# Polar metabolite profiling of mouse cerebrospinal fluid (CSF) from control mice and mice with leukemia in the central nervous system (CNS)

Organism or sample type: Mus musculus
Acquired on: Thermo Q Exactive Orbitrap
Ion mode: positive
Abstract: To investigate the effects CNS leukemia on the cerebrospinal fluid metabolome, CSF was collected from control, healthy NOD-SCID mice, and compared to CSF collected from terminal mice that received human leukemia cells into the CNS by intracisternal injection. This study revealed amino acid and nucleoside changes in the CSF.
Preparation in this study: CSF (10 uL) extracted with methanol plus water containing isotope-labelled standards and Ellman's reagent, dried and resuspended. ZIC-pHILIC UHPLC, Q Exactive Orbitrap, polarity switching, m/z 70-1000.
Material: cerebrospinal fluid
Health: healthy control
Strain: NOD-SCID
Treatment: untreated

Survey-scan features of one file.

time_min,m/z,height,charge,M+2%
8.89,156.084,9.0e5,-,-
8.89,156.070,8.9e5,-,-
8.89,387.091,8.0e5,-,-
8.89,275.075,7.6e5,-,-
8.89,395.046,6.5e5,-,-
8.89,236.124,6.2e5,-,-
8.89,422.128,4.3e5,-,-
8.89,241.081,3.5e5,-,-
8.92,197.055,1.8e6,-,-
8.92,350.107,1.2e6,-,-
8.92,263.145,1.2e6,-,-
8.92,306.866,9.9e5,-,-
8.92,176.055,9.6e5,-,-
8.92,182.044,8.4e5,-,-
8.92,293.105,8.0e5,-,-
8.92,133.069,8.0e5,-,-
8.92,255.058,7.7e5,-,-
8.92,440.139,6.5e5,-,-
8.92,305.217,6.5e5,-,-
8.92,394.133,6.5e5,-,-
8.92,218.113,6.1e5,-,-
8.92,191.081,6.1e5,-,-
8.92,194.084,6.0e5,-,-
8.92,348.068,5.4e5,-,-
8.92,144.599,4.8e5,-,-
8.92,117.076,4.5e5,-,-
8.94,226.118,2.0e6,-,-
8.94,251.123,1.2e6,-,-
8.94,242.113,7.9e5,-,-
8.94,359.060,5.8e5,-,-
8.94,120.102,5.5e5,-,-
8.94,289.054,5.3e5,-,-
8.94,97.028,4.5e5,-,-
8.94,538.057,4.5e5,-,-
8.94,210.076,3.6e5,-,-
8.97,131.082,6.7e5,-,-
8.97,213.136,6.4e5,-,-
8.97,223.100,4.9e5,-,-
8.97,360.176,4.8e5,-,-
8.97,433.094,4.7e5,-,-
8.97,204.032,4.4e5,-,-
8.97,328.103,4.0e5,-,-
8.97,279.118,3.6e5,-,-
9.00,94.062,2.6e6,-,-
9.00,355.071,6.7e5,-,-
9.00,430.109,5.1e5,-,-
9.00,305.067,3.7e5,-,-
9.00,282.081,3.7e5,-,-
9.00,333.128,3.4e5,-,-
9.00,404.118,3.4e5,-,-
9.00,299.086,3.4e5,-,-
9.00,177.066,3.0e5,-,-
9.02,358.114,2.3e6,-,-
9.02,118.050,1.4e6,-,-
9.02,319.063,8.1e5,-,-
9.02,363.070,7.8e5,-,-
9.02,140.034,7.4e5,-,-
9.02,122.077,7.0e5,-,-
9.02,205.082,6.9e5,-,-
9.02,189.037,5.4e5,-,-
9.02,450.243,4.8e5,-,-
9.02,287.183,4.8e5,-,-
9.02,357.118,4.7e5,-,-
9.02,122.117,3.5e5,-,-
9.05,273.107,2.0e6,-,-
9.05,242.065,1.7e6,-,-
9.05,166.071,1.7e6,-,-
9.05,372.130,1.6e6,-,-
9.05,261.057,1.5e6,-,-
9.05,322.112,1.5e6,-,-
9.05,255.097,1.3e6,-,-
9.05,377.085,1.2e6,-,-
9.05,345.056,1.1e6,-,-
9.05,308.097,9.9e5,-,-
9.05,200.055,9.7e5,-,-
9.05,265.085,8.1e5,-,-
9.05,122.086,7.1e5,-,-
9.05,286.053,6.3e5,-,-
9.05,229.129,6.1e5,-,-
9.05,315.069,5.7e5,-,-
9.05,373.074,5.3e5,-,-
9.05,372.092,5.0e5,-,-
9.05,376.087,4.7e5,-,-
9.05,371.133,4.5e5,-,-
9.05,430.043,4.0e5,-,-
9.05,304.186,3.3e5,-,-
9.05,218.102,3.2e5,-,-
9.05,199.071,2.6e5,-,-
9.07,247.128,2.3e6,-,-
9.07,173.055,2.2e6,-,-
9.07,408.113,2.1e6,1,-
9.07,164.091,1.9e6,-,-
9.07,378.102,7.6e5,-,-
9.07,304.149,6.7e5,-,-
9.07,365.118,5.9e5,-,-
9.07,391.101,5.5e5,-,-
9.07,223.092,5.4e5,-,-
9.07,259.128,5.0e5,-,-
9.07,345.091,4.8e5,-,-
9.07,329.097,3.8e5,-,-
